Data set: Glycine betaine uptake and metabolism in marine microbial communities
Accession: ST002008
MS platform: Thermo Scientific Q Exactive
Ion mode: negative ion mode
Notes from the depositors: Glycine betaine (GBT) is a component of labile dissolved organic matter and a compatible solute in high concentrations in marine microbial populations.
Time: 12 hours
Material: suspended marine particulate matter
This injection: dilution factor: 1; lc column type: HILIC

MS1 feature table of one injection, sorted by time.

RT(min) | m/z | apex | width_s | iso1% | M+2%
8.74 | 262.784 | 7.0e4 | 7 | - | -
8.76 | 136.012 | 1.9e5 | 11 | - | -
8.76 | 304.934 | 1.3e5 | 10 | - | -
8.76 | 182.856 | 1.0e5 | 29 | - | -
8.76 | 138.859 | 7.3e4 | 8 | - | -
8.77 | 189.016 | 4.6e5 | 14 | - | -
8.77 | 191.013 | 1.7e5 | 12 | - | -
8.77 | 371.219 | 1.1e5 | 12 | - | -
8.77 | 146.071 | 7.9e4 | 5 | - | -
8.79 | 156.042 | 1.1e5 | 10 | - | -
8.81 | 144.056 | 1.3e5 | 7 | - | -
8.81 | 266.804 | 7.9e4 | 7 | - | -
8.82 | 61.027 | 1.7e5 | 22 | - | -
8.82 | 270.798 | 8.5e4 | 6 | - | -
8.84 | 96.959 | 9.0e4 | 14 | - | -
8.85 | 60.967 | 7.5e5 | 6 | - | -
8.85 | 60.982 | 6.5e5 | 6 | - | -
8.85 | 60.870 | 4.8e5 | 9 | - | -
8.85 | 201.113 | 1.9e5 | 10 | - | -
8.87 | 61.003 | 2.1e5 | 14 | - | -
8.91 | 61.000 | 5.1e5 | 29 | - | -
8.91 | 248.054 | 1.4e5 | 62 | - | -
8.91 | 99.969 | 6.5e4 | 8 | - | -
8.91 | 193.050 | 5.6e4 | 8 | - | -
8.93 | 92.049 | 7.0e4 | 21 | - | -
8.94 | 60.983 | 7.2e5 | 9 | - | -
8.94 | 137.940 | 9.6e4 | 34 | - | -
8.94 | 208.061 | 5.9e4 | 5 | - | -
8.96 | 145.051 | 7.7e5 | 4 | - | -
8.96 | 109.040 | 7.4e5 | 4 | - | -
8.96 | 131.035 | 5.6e5 | 4 | - | -
8.96 | 121.051 | 5.6e5 | 4 | - | -
8.96 | 92.024 | 4.8e5 | 4 | - | -
8.96 | 65.013 | 4.7e5 | 5 | - | -
8.96 | 133.051 | 4.6e5 | 5 | - | -
8.96 | 159.067 | 4.3e5 | 6 | - | -
8.96 | 120.056 | 4.2e5 | 4 | - | -
8.96 | 130.040 | 4.2e5 | 4 | - | -
8.96 | 148.051 | 4.2e5 | 5 | - | -
8.96 | 171.067 | 4.1e5 | 4 | - | -
